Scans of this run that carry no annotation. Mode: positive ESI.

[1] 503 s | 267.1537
mz 209.1223 abund 100.0
mz 244.0837 abund 81.4
mz 238.9030 abund 62.7
mz 233.0843 abund 59.3
mz 265.2256 abund 50.9

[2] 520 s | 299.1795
mz 275.2541 abund 100.0
mz 297.2021 abund 80.9
mz 297.2866 abund 58.8
mz 297.2344 abund 57.3
mz 258.0416 abund 51.5

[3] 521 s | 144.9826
mz 144.9812 abund 100.0
mz 121.9696 abund 86.4
mz 103.9605 abund 21.6
mz 121.0712 abund 21.3
mz 121.9339 abund 11.1
mz 122.9710 abund 3.7

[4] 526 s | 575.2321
mz 365.1332 abund 100.0
mz 337.1092 abund 78.4
mz 366.1354 abund 26.3
mz 261.1042 abund 14.1
mz 338.1123 abund 14.1
mz 234.1074 abund 13.6
mz 411.3637 abund 13.1
mz 307.1506 abund 12.2
mz 261.0665 abund 11.7
mz 308.2055 abund 11.7

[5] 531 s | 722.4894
mz 663.4565 abund 100.0
mz 685.4271 abund 83.7
mz 607.3915 abund 48.4
mz 664.4487 abund 48.3
mz 439.1989 abund 47.0
mz 551.3317 abund 44.1
mz 495.2610 abund 34.0
mz 552.3315 abund 28.8
mz 327.0769 abund 23.0
mz 608.3991 abund 21.9

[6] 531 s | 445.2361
mz 316.1544 abund 100.0
mz 179.0749 abund 81.8
mz 233.0664 abund 75.8
mz 359.0373 abund 74.2
mz 261.0981 abund 71.2
mz 443.2592 abund 71.2
mz 371.1537 abund 62.1
mz 424.2484 abund 60.6
mz 389.1715 abund 56.1
mz 442.3938 abund 53.0

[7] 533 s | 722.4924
mz 663.4527 abund 100.0
mz 685.4341 abund 50.3
mz 664.4575 abund 50.2
mz 495.2612 abund 29.1
mz 551.3254 abund 25.0
mz 439.2032 abund 20.2
mz 607.3945 abund 16.8
mz 496.2679 abund 10.0
mz 608.3932 abund 10.0
mz 665.4631 abund 9.8

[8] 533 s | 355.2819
mz 355.2795 abund 100.0
mz 285.0287 abund 23.6
mz 338.3348 abund 18.1
mz 331.3009 abund 15.5

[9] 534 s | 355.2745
mz 355.2795 abund 100.0
mz 185.1396 abund 17.6

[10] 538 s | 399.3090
mz 399.3080 abund 100.0
mz 271.1534 abund 21.8
mz 160.0589 abund 14.9
mz 261.0951 abund 14.2
mz 397.2714 abund 13.8
mz 175.1566 abund 13.1
mz 397.3400 abund 12.0

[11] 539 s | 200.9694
mz 95.0866 abund 100.0
mz 156.9758 abund 68.7
mz 187.9556 abund 64.2
mz 136.0158 abund 26.9

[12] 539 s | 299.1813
mz 299.1818 abund 100.0
mz 246.3123 abund 8.0
mz 272.0539 abund 5.8
mz 296.8279 abund 5.4

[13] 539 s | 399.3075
mz 399.3025 abund 100.0
mz 193.1960 abund 28.5
mz 357.1057 abund 18.7
mz 213.1569 abund 18.3
mz 380.2815 abund 17.1
mz 397.3907 abund 16.7
mz 397.4739 abund 16.3
mz 397.3450 abund 12.2
mz 340.3552 abund 10.2
mz 370.8662 abund 7.7

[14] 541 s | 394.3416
mz 394.3462 abund 100.0
mz 337.1100 abund 35.9
mz 150.0174 abund 17.2
mz 236.0682 abund 16.9
mz 151.0833 abund 15.1
mz 322.2460 abund 14.8
mz 338.4066 abund 12.5
mz 247.1289 abund 11.9
mz 338.1149 abund 11.9
mz 367.1721 abund 11.9

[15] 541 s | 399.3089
mz 399.3125 abund 100.0
mz 166.1149 abund 16.1
mz 397.2724 abund 13.0
mz 184.8391 abund 11.1
mz 397.2293 abund 9.5
mz 259.2412 abund 6.4

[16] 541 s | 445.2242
mz 443.3206 abund 100.0
mz 389.1761 abund 54.8
mz 259.0309 abund 52.4
mz 443.2869 abund 51.6
mz 181.0626 abund 39.7
mz 233.0861 abund 36.5
mz 315.0605 abund 31.0
mz 196.9609 abund 30.2
mz 443.1643 abund 27.8
mz 315.0992 abund 24.6

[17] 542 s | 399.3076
mz 399.3091 abund 100.0
mz 163.0719 abund 36.4
mz 397.2734 abund 35.7
mz 397.3392 abund 14.3
mz 363.2592 abund 12.1
mz 390.8007 abund 5.0

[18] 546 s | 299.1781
mz 280.2366 abund 100.0
mz 233.0725 abund 84.5
mz 154.0822 abund 72.4
mz 253.1913 abund 68.9
mz 181.1588 abund 55.2
mz 80.9476 abund 34.5

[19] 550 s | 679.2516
mz 365.1346 abund 100.0
mz 337.1024 abund 43.1
mz 366.1400 abund 19.8
mz 338.1091 abund 7.6
mz 365.0501 abund 3.9
mz 367.1446 abund 2.8
mz 337.0410 abund 2.2

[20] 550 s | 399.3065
mz 399.3052 abund 100.0
mz 263.2535 abund 10.7
mz 159.1248 abund 9.4
mz 397.2469 abund 8.6
mz 397.2918 abund 8.3
mz 397.3286 abund 4.9
mz 340.1051 abund 4.7

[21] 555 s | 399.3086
mz 399.3048 abund 100.0
mz 299.1627 abund 29.6
mz 337.1073 abund 29.6
mz 243.1779 abund 29.2
mz 395.2859 abund 23.6
mz 190.8521 abund 22.6
mz 233.0741 abund 16.6
mz 210.9946 abund 9.0

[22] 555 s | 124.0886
mz 124.0892 abund 100.0
mz 123.9676 abund 26.3
mz 124.0302 abund 14.7
mz 123.0861 abund 12.5

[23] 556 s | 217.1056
mz 217.1069 abund 100.0
mz 192.9760 abund 16.0

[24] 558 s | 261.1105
mz 261.1144 abund 100.0
mz 107.9748 abund 13.1
mz 219.9840 abund 11.7
mz 176.1099 abund 9.6
mz 167.0368 abund 6.5
mz 242.1491 abund 5.6

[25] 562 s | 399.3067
mz 399.3123 abund 100.0
mz 82.0449 abund 31.0
mz 396.4871 abund 25.9
mz 104.0302 abund 23.6
mz 282.1416 abund 22.2
mz 355.3421 abund 21.3
mz 388.3592 abund 19.4
mz 329.1876 abund 18.1
mz 397.2672 abund 15.7
mz 330.0820 abund 13.4

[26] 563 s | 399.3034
mz 190.8864 abund 100.0
mz 83.0799 abund 90.0
mz 337.0895 abund 75.0
mz 397.3015 abund 65.0
mz 259.2393 abund 31.7
mz 323.1008 abund 30.0

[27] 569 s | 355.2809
mz 353.2350 abund 100.0

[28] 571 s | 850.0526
mz 807.9954 abund 100.0
mz 850.0526 abund 50.5
mz 675.9620 abund 29.2
mz 319.9394 abund 29.0
mz 809.0117 abund 24.6
mz 509.3497 abund 20.5
mz 125.0987 abund 19.7
mz 727.5010 abund 19.4
mz 299.9217 abund 19.1
mz 510.3544 abund 18.8

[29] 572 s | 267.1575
mz 267.1596 abund 100.0
mz 267.0882 abund 10.4
mz 266.0893 abund 9.2
mz 267.1048 abund 9.2

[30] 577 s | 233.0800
mz 175.0483 abund 100.0

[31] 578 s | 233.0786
mz 233.0793 abund 100.0
mz 101.0608 abund 4.7
mz 155.9612 abund 4.7

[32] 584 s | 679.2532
mz 365.1338 abund 100.0
mz 337.1036 abund 38.4
mz 366.1472 abund 9.9
mz 365.0538 abund 7.8
mz 366.1099 abund 5.1
mz 338.1036 abund 4.3
mz 676.6100 abund 4.2
mz 367.1196 abund 3.4
mz 336.2686 abund 2.8
mz 339.1120 abund 2.7

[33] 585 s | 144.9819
mz 121.9667 abund 100.0
mz 144.9809 abund 94.7
mz 100.9627 abund 13.1
mz 121.9370 abund 10.9
mz 116.9713 abund 8.1

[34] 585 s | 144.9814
mz 121.9685 abund 100.0
mz 144.9841 abund 84.4
mz 123.9592 abund 15.2
mz 121.9251 abund 8.0

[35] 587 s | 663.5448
mz 663.5519 abund 100.0
mz 628.4608 abund 9.9
mz 477.2016 abund 8.6
mz 115.1139 abund 8.4
mz 162.9810 abund 8.1
mz 250.1065 abund 8.1
mz 310.2626 abund 7.6
mz 629.3701 abund 7.4
mz 313.1783 abund 7.2
mz 307.2214 abund 6.7

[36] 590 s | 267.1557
mz 267.1564 abund 100.0
mz 267.1014 abund 15.7
mz 267.2215 abund 14.1

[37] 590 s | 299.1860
mz 299.1855 abund 100.0
mz 297.2405 abund 26.3
mz 216.1211 abund 24.1
mz 297.1403 abund 23.0
mz 245.0625 abund 16.9
mz 112.1108 abund 16.2

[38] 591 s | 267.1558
mz 267.1592 abund 100.0
mz 250.1480 abund 10.3

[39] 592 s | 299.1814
mz 299.1837 abund 100.0
mz 158.1887 abund 5.3
mz 259.3201 abund 5.3

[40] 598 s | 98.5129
mz 87.0017 abund 100.0
mz 96.0045 abund 43.7
mz 92.9510 abund 25.4
mz 87.9999 abund 9.4

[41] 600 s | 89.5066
mz 87.0056 abund 100.0
mz 77.9968 abund 12.4
mz 77.9735 abund 11.3

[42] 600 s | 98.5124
mz 98.5112 abund 100.0
mz 87.0047 abund 92.6
mz 88.9551 abund 10.8
mz 88.7916 abund 10.1

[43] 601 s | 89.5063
mz 87.0041 abund 100.0
mz 81.9383 abund 6.8
mz 77.9831 abund 2.5

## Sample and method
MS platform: maXis
Study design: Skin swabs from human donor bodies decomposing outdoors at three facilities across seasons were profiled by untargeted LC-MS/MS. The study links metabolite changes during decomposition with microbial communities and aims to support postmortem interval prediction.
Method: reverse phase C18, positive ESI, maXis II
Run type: blank
Study: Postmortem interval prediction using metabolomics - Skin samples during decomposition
